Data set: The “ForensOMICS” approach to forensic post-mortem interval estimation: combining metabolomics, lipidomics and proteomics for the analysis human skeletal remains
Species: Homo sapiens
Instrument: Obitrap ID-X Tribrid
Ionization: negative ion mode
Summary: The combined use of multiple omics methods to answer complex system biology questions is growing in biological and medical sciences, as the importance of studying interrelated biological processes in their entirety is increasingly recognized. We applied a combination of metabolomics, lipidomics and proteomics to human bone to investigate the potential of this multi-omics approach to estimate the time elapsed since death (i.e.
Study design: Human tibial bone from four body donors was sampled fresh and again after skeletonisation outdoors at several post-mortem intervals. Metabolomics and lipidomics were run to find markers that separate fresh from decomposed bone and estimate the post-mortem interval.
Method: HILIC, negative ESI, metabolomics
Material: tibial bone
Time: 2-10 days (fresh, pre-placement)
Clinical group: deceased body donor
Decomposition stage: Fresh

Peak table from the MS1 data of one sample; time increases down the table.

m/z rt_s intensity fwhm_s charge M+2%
954.648 470 3.0e4 12 - -
781.571 470 2.9e4 8 - -
742.537 470 5.4e4 4 - -
797.591 470 4.1e4 8 - -
833.611 470 3.8e4 5 - -
520.848 470 3.5e4 13 - -
856.598 470 3.2e4 5 - -
647.534 471 7.6e4 5 1 -
831.559 471 5.1e4 9 - -
631.345 471 4.4e4 12 - -
727.387 471 4.3e4 10 - -
676.392 471 3.9e4 10 - -
822.610 471 3.4e4 8 - -
605.335 471 3.1e4 10 - -
530.368 471 1.4e5 9 - -
708.612 471 7.8e4 6 - -
529.424 471 6.4e4 5 - -
798.423 471 4.9e4 9 1 -
792.572 471 4.0e4 5 - -
874.611 471 3.5e4 9 - -
441.279 471 3.0e4 8 - -
466.301 472 6.3e4 7 1 -
762.455 472 4.3e4 9 - -
698.583 472 4.1e4 6 1 -
748.429 472 3.4e4 9 1 -
835.612 472 8.0e4 42 - -
795.592 472 6.7e4 8 1 -
920.708 472 4.0e4 31 - -
370.242 472 3.7e4 9 - -
725.602 472 3.4e4 4 - -
780.563 472 3.1e4 8 - -
483.326 473 1.2e5 8 1 -
847.651 473 9.7e4 5 1 -
633.342 473 4.2e4 10 - -
709.616 473 4.0e4 6 - -
773.377 473 3.3e4 11 1 -
759.575 473 3.2e4 12 1 -
830.545 473 3.1e4 5 - -
607.456 474 1.0e5 4 1 -
482.331 474 9.2e4 9 - -
720.408 474 6.9e4 10 - -
829.641 474 6.5e4 6 1 -
609.435 474 4.4e4 5 1 -
873.607 474 4.1e4 38 - -
563.502 474 3.4e4 5 1 -
764.453 474 2.9e4 7 1 -
857.597 474 7.2e4 5 1 -
597.427 474 6.1e4 4 1 -
651.473 474 4.0e4 6 1 57
506.860 474 3.3e4 13 - -
377.299 474 3.2e4 20 - -
788.578 475 1.0e5 6 - -
510.879 475 8.7e4 47 - -
412.121 475 6.5e4 35 - -
776.811 475 3.2e4 11 - -
735.575 475 9.4e4 6 1 -
906.631 475 5.3e4 5 1 -
964.712 477 6.3e4 20 - -
640.435 477 4.0e4 5 1 -
667.452 477 3.8e4 5 - -
531.440 478 5.0e4 5 1 -
780.823 478 3.8e4 25 - -
401.923 478 3.5e4 40 - -
469.911 478 3.1e4 48 - -
572.850 478 7.4e4 31 - -
909.629 478 5.0e4 6 - -
803.626 478 4.4e4 8 1 -
498.846 479 3.0e4 25 - -
656.883 479 5.7e4 28 - -
1124.727 479 4.9e4 5 1 -
566.833 479 3.4e4 13 - -
833.568 479 3.4e4 8 - -
714.841 479 3.2e4 15 - -
642.835 479 2.9e4 12 - -
724.870 480 3.2e4 31 - -
586.495 482 1.3e5 6 1 42
815.626 482 1.1e5 5 1 -
832.565 482 5.8e4 6 - -
624.450 482 1.1e5 6 1 -
963.709 482 1.0e5 19 - -
613.513 482 1.0e5 5 - -
471.382 482 8.7e4 5 1 -
1176.757 482 5.5e4 5 1 -
890.636 482 5.4e4 5 1 -
922.704 482 4.7e4 9 - -
599.327 482 4.1e4 11 - -
855.655 482 3.9e4 6 1 -
679.536 482 3.5e4 2 - -
755.351 482 3.2e4 11 - -
664.511 482 3.1e4 5 - -
597.427 483 9.1e4 5 1 30
1114.019 483 4.6e4 4 1 -
620.442 484 5.8e4 4 - -
538.517 484 5.2e4 5 - -
1150.742 484 4.2e4 6 1 -
750.590 484 3.7e4 3 - -
597.501 484 3.0e4 3 - -
921.702 484 8.0e4 14 - -
678.532 484 5.6e4 5 - -
650.500 484 4.2e4 5 - -
